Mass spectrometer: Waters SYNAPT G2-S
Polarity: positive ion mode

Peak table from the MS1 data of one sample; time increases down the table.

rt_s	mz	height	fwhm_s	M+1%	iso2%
804	746.5672	1.6e3	56	-	-
804	777.5217	1.4e3	21	-	-
804	502.3279	1.4e3	68	-	-
804	305.2448	1.4e3	21	-	-
804	759.7235	1.1e3	25	-	-
804	689.5613	1.1e3	26	-	-
804	781.0509	1.1e3	68	-	-
804	811.5038	8.9e2	25	-	-
809	760.7695	1.7e3	25	-	-
809	788.6047	1.6e3	21	-	-
809	760.1350	1.6e3	59	-	-
809	825.5512	1.5e3	51	-	-
809	759.1765	1.4e3	68	-	-
809	842.4913	1.3e3	80	-	-
809	818.5949	1.3e3	37	-	-
809	759.1531	1.3e3	38	-	-
809	811.5400	1.2e3	47	-	-
809	780.4773	1.2e3	17	-	-
813	758.9904	1.7e3	47	-	-
813	739.5072	1.6e3	33	-	-
813	758.9456	1.5e3	42	-	-
813	785.5127	1.5e3	37	-	-
813	801.5813	1.5e3	33	-	-
813	758.0935	1.3e3	30	-	-
813	759.0483	1.3e3	59	-	-
813	576.5044	1.3e3	72	-	-
813	782.0835	9.7e2	43	-	-
818	751.5744	1.3e3	25	-	-
818	758.4013	1.3e3	43	-	-
818	829.4597	1.2e3	26	-	-
822	809.3026	1.8e3	21	-	-
822	806.9852	1.7e3	68	-	-
822	807.2793	1.7e3	38	-	-
822	809.2330	1.7e3	35	-	-
822	808.7572	1.5e3	21	-	-
822	550.3288	1.3e3	21	-	-
822	170.0965	1.1e3	89	-	-
827	807.3838	1.5e3	56	-	-
827	808.9293	1.3e3	21	99	-
827	809.6937	9.6e2	33	-	-
830	806.4053	1.8e3	21	-	-
830	808.4112	1.4e3	30	-	-
830	788.4541	1.4e3	38	-	-
830	808.7173	1.4e3	38	140	-
830	806.2349	1.3e3	38	-	-
830	809.2814	1.3e3	33	-	-
830	788.5554	1.3e3	73	-	-
834	807.0577	1.7e3	59	108	-
834	806.0882	1.6e3	105	201	-
839	647.4577	1.6e3	26	-	-
839	573.4843	1.1e3	26	-	-
843	806.3073	1.5e3	38	-	-
843	807.4070	1.4e3	17	-	-
843	808.7347	1.4e3	30	-	-
848	177.1121	1.5e3	42	-	-
848	748.0333	1.5e3	30	-	-
848	806.3611	1.5e3	38	-	-
848	806.1208	1.4e3	47	168	-
848	814.5771	1.4e3	59	-	-
848	807.8490	1.3e3	30	-	-
848	804.6926	1.3e3	38	-	-
852	838.6234	1.7e3	46	-	-
852	806.1338	1.5e3	46	-	-
852	849.6136	1.1e3	47	-	-
857	735.4334	1.8e3	38	-	-
857	696.5756	1.3e3	43	-	-
857	726.0189	1.3e3	33	-	-
857	805.7076	1.1e3	26	-	-
860	761.2140	1.6e3	72	-	-
860	607.4928	1.6e3	25	-	-
860	814.6098	1.4e3	38	-	-
860	742.4500	1.3e3	51	-	-
860	832.6478	1.3e3	51	-	-
860	149.0235	1.2e3	42	-	-
864	741.4360	1.6e3	26	-	-
864	820.6238	1.5e3	38	-	-
864	593.5120	1.4e3	63	-	-
869	589.4806	1.7e3	89	-	-
869	103.9561	1.5e3	207	-	-
869	673.5125	1.2e3	37	-	-
869	496.2689	1.0e3	30	-	-
873	781.5061	1.3e3	21	-	-
878	659.4803	1.3e3	22	-	-
881	764.4582	1.1e3	46	-	-
886	675.5145	1.8e3	42	-	-
886	783.2427	1.6e3	38	-	-
886	733.4160	1.4e3	30	-	-
886	690.5119	1.4e3	33	-	-
886	782.2012	1.4e3	26	-	-
886	496.3381	1.4e3	17	-	-
886	805.9357	1.2e3	17	-	-
890	782.9814	1.7e3	47	-	-
890	782.3285	1.4e3	56	-	-
890	782.0424	1.3e3	42	-	-
894	782.1275	1.7e3	47	-	-
894	783.8704	1.7e3	26	-	-
894	783.0379	1.7e3	26	89	-
894	782.4440	1.7e3	21	-	-
894	806.3132	1.5e3	37	-	-
894	784.4243	1.3e3	43	170	-
894	782.0767	1.2e3	26	147	-
899	806.1868	1.7e3	33	-	-
899	785.2573	1.6e3	42	-	-
902	673.5064	1.7e3	17	-	-
902	307.1091	1.3e3	17	-	-
902	806.2172	1.2e3	26	-	-
907	764.5604	1.6e3	55	-	-
907	783.3918	1.5e3	38	-	-
907	717.4431	1.5e3	54	-	-
907	782.2506	1.3e3	56	-	-
911	782.3563	1.3e3	46	-	-
916	722.5510	1.7e3	21	-	-
916	684.5757	1.7e3	30	-	-
916	698.5900	1.6e3	89	-	-
916	801.5004	1.5e3	39	-	-
916	784.0625	1.5e3	21	-	-
916	782.1601	1.4e3	30	-	-
916	808.1980	1.3e3	17	-	-
920	782.9471	1.2e3	44	-	-
923	304.2995	1.7e3	107	-	-
923	442.3000	1.6e3	26	-	-
923	782.0299	1.4e3	55	-	-
923	782.0037	1.3e3	43	-	-
928	742.4786	1.6e3	16	-	-
928	782.1095	1.4e3	55	-	-
928	782.1839	1.4e3	26	-	-
928	780.8943	1.1e3	16	-	-
932	780.6257	1.5e3	30	-	-
932	675.5404	1.5e3	35	-	-
932	671.4998	1.3e3	22	-	-
941	133.0637	1.1e3	21	-	-
975	347.8172	1.7e3	48	-	-
975	463.2703	8.0e2	20	-	-
975	355.8032	6.2e2	40	-	-
978	201.8873	1.5e3	28	-	-
978	348.0693	1.3e3	25	-	-
978	150.9150	9.9e2	20	-	-
978	130.9670	9.4e2	20	-	-
978	323.8305	7.1e2	23	-	-
978	202.8953	5.8e2	23	-	-
978	440.7623	4.6e2	35	-	-
978	395.7924	3.9e2	15	-	-
982	214.9167	1.7e3	25	-	-
982	262.8602	1.6e3	48	-	-
982	240.8841	1.6e3	36	-	-
982	151.9230	1.4e3	25	-	-
982	112.9564	1.3e3	24	-	-
982	218.9278	1.2e3	28	-	-
982	167.9177	1.1e3	28	-	-
982	149.9073	8.3e2	20	-	-
982	336.8636	8.0e2	28	-	-
982	357.8404	7.4e2	25	-	-
982	302.0780	6.5e2	48	-	-
982	325.8380	6.1e2	115	-	-
982	260.8880	5.5e2	23	-	-
982	257.8861	5.4e2	28	-	-
982	256.8919	4.2e2	23	-	-
987	250.8998	1.4e3	56	-	-
987	412.7630	1.2e3	28	-	-
987	208.9444	1.1e3	20	-	-
987	317.8191	1.0e3	36	-	-
987	419.7811	7.1e2	20	-	-
987	347.8500	6.4e2	52	-	-
987	402.7733	5.0e2	48	-	-
990	285.8814	1.4e3	48	-	-
990	234.8630	1.0e3	28	-	-
990	290.8576	9.7e2	44	-	-
990	408.7950	7.6e2	36	-	-
990	330.8491	7.0e2	32	-	-
990	352.8328	5.7e2	40	-	-
990	434.7463	5.4e2	40	-	-
990	357.8132	5.1e2	21	-	-
990	484.7282	4.5e2	56	-	-
990	296.8374	4.4e2	56	-	-
990	403.8106	4.4e2	36	-	-
990	305.8692	3.3e2	16	-	-
990	380.8274	3.2e2	36	-	-
995	367.8277	1.1e3	48	-	-
995	308.8679	7.8e2	44	-	-
995	331.8440	6.6e2	136	-	-
995	324.8295	6.3e2	41	-	-
995	411.7565	6.3e2	16	-	-
995	386.8010	6.2e2	16	-	-
995	435.7475	4.9e2	49	-	-
995	334.8269	4.8e2	25	-	-
995	302.8547	4.4e2	25	-	-
995	417.7769	4.1e2	44	-	-
995	483.7908	3.2e2	23	-	-
995	489.7320	3.0e2	33	-	-
995	486.7678	2.9e2	28	-	-
995	449.7762	2.9e2	67	-	-
995	401.7788	2.6e2	28	-	-
995	245.8952	2.6e2	25	-	-
998	308.8652	9.1e2	31	-	-
998	385.8050	6.5e2	44	-	-
998	363.8196	5.8e2	72	-	-
998	251.8710	5.1e2	36	-	-
998	364.8237	4.7e2	44	-	-
998	395.7974	4.6e2	20	-	-
998	461.7718	3.9e2	20	-	-
